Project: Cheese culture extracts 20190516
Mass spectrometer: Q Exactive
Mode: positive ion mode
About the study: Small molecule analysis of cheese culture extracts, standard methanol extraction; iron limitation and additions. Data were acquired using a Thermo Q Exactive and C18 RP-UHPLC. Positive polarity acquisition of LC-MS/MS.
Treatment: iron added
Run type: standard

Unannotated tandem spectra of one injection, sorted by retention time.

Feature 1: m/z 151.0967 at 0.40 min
135.0437   42
128.0193   35
107.9600   100
107.0491   36
95.0492   32
89.0600   77

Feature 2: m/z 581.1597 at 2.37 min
581.1592   6
567.0934   1
466.1527   1
324.0581   5
323.0558   63
293.0985   3
292.0867   7
291.0836   100
289.0679   2
247.0939   7
245.0779   13
215.1217   22
202.0794   1
200.0614   2

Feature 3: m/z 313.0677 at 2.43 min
313.0680   100
290.8853   5
284.8437   6
135.9888   14
80.9482   7
72.0445   5
70.8943   4

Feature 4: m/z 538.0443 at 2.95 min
351.9802   10
350.9775   100
323.9850   2
322.9822   24
305.9928   2
304.9895   28
203.9627   1

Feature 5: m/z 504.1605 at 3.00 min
504.1604   41
403.1114   8
386.1530   4
318.0956   5
317.0939   44
316.0851   7
315.0813   100
251.0838   15
212.0684   27
210.0565   51
197.0724   18
172.0761   5
130.0656   8
128.0143   33

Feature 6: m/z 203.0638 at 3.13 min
203.0643   100
102.0915   19
80.9485   5
62.0606   6

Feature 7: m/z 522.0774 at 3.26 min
335.0117   48
303.0387   16
291.0383   100
260.1907   8
239.8468   6
117.0216   6
90.0486   7

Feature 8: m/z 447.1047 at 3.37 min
447.1042   100
396.8647   6
336.2068   9
260.0373   13
232.0430   12
179.0949   6
147.8687   6
135.9759   6
80.9483   9
67.0890   6

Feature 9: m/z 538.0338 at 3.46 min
466.9967   45
352.9825   38
351.9746   56
350.9673   60
322.9724   70
308.0028   33
305.9868   57
304.9792   31
297.9403   100
296.9568   25
290.9997   32
188.0742   35
187.0664   35
142.0687   85

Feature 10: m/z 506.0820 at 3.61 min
506.0824   38
460.0943   3
435.0450   7
360.0417   2
338.0293   4
337.0261   49
320.0183   7
319.0155   100
303.0382   6
291.0385   12
285.0016   2
283.9995   34
265.9889   19
247.9755   2

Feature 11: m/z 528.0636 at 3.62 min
528.0646   100
494.0772   6
482.0749   13
340.9976   3
313.0204   3
291.0373   7
210.0575   6

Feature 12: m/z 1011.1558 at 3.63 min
507.0860   11
506.0823   100
460.0948   3
435.0451   7
360.0415   3
338.0295   4
337.0261   54
320.0182   5
319.0154   89
303.0392   4
291.0391   10
283.9992   14
265.9890   6
247.9777   2

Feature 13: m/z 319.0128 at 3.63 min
319.0157   57
291.0390   15
283.9994   100
273.0278   3
265.9891   25
99.0440   3
80.9482   7

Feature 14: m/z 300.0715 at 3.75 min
300.0732   34
193.0310   24
192.0271   99
191.0355   31
190.0322   100
180.0314   8
173.0709   17
161.0710   6
146.0434   29
145.0516   9
144.0482   28
80.9482   4
72.9912   6
70.9954   5

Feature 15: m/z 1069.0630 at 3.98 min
992.0376   8
561.7525   7
535.0353   28
348.9764   25
319.9899   13
302.9884   41
301.9815   20
293.9587   16
277.9830   8
269.8517   7
188.0742   100
179.9009   7
144.0845   16
85.9055   6

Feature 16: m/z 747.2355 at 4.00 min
461.1188   5
268.0197   7
242.0665   7
239.0744   5
238.0714   100
224.0557   68
206.0451   23
196.0607   23
178.0499   12
171.0768   4
150.0144   4
137.0234   29
132.0033   12
60.0449   7

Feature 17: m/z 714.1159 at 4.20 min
663.6136   3
631.2964   3
605.6512   3
523.0363   3
491.0697   8
481.8732   3
355.0526   11
277.2787   3
269.0240   7
268.0195   100
238.0088   4
224.0557   48
219.0375   4
132.0034   72

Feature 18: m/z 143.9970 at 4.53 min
121.9664   100
120.9811   13
120.0238   5
115.8749   3
103.9557   9
102.9704   25
102.8928   6
94.0914   3
84.9600   92
74.0420   3
62.9296   8
59.9212   3

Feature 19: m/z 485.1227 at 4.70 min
299.0514   4
298.0563   31
297.0534   100
296.0603   31
295.0575   53
193.0312   4
192.0272   22
191.0356   15
190.0323   47
178.0158   4
176.0199   3
173.0712   6
144.0280   5
142.0323   14

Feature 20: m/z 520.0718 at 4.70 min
374.0320   5
351.0151   30
333.0058   23
328.0434   9
323.0378   9
317.0279   6
306.0306   10
305.0270   100
299.0157   6
288.0201   5
287.0164   69
266.0154   6
185.9899   8
100.9369   5

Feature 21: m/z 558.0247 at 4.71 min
518.0030   5
508.8967   5
370.9575   25
324.9705   26
300.0206   5
273.7430   4
223.7615   5
210.0564   100
155.9061   4
141.8748   4
91.8669   5

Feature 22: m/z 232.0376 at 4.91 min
232.0382   100
228.8141   6
200.7811   6
191.9460   14
191.0353   16
190.0323   55
131.0085   16
105.9905   5
93.8954   5
76.9828   5
70.9955   8
52.9388   5

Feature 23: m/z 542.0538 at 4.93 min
508.0667   33
471.0154   22
356.9812   6
355.9714   27
354.9860   5
339.0097   7
319.9699   4
317.0254   16
301.9594   9
299.0168   20
293.9887   18
266.0110   9
248.0122   42
210.0563   100

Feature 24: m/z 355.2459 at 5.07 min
355.2462   100
91.8672   8
80.9483   20
69.0441   7
54.0408   6

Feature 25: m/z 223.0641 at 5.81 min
223.0654   100
164.9203   24
119.0492   13
84.9598   19
83.8893   12
80.9485   14
59.0736   10

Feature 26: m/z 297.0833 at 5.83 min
284.0287   31
283.0309   100
267.0000   38
250.9394   42
232.9296   73
167.0307   23
91.0575   50
82.9449   25
80.9481   32

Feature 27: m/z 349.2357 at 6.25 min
349.2357   100
104.0333   2
94.0461   2
88.0420   2
82.9452   5
80.9482   11
79.1012   2

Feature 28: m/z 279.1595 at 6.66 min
150.0268   5
149.0236   100
80.9482   39
71.0858   4
57.0705   16

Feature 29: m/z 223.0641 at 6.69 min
223.0637   100
178.9492   17
164.9205   27
159.9325   21
157.9343   22
149.0235   82
141.9218   18
117.8341   18
80.9568   17
61.0914   14

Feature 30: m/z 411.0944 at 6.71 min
411.0948   100
258.0329   6
234.9246   5
80.9481   15

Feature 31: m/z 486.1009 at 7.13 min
486.0941   13
433.6890   8
397.9591   9
379.0558   15
191.0366   17
190.0326   100
82.9453   9
80.9483   16
73.0110   17
70.9954   8

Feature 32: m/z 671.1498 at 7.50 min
518.7913   11
484.0812   30
305.0753   9
293.0368   7
261.0696   9
224.0203   13
190.0323   100
186.1543   8
178.0322   9

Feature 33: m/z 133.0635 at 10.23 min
133.0637   100
123.9645   11
121.9662   10
107.0608   8
105.0702   9
105.0454   5
93.0452   11
92.0371   6
91.0291   10
89.0600   5
78.0170   3
65.0264   6
64.9278   11
62.9296   5

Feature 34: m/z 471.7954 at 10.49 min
426.7984   35
381.8010   74
363.7912   37
337.8052   29
336.8033   100
326.8180   20
325.8112   20
318.7932   56
309.8128   19
308.8083   28
285.8169   23
280.8690   27
226.8939   59
208.8837   33

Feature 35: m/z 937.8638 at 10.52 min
779.0645   5
778.6677   6
435.2854   5
248.9923   11
247.0132   37
232.9966   32
230.9811   7
230.0018   5
229.0017   100
214.9862   35
213.0073   30
198.9898   6
197.0126   9
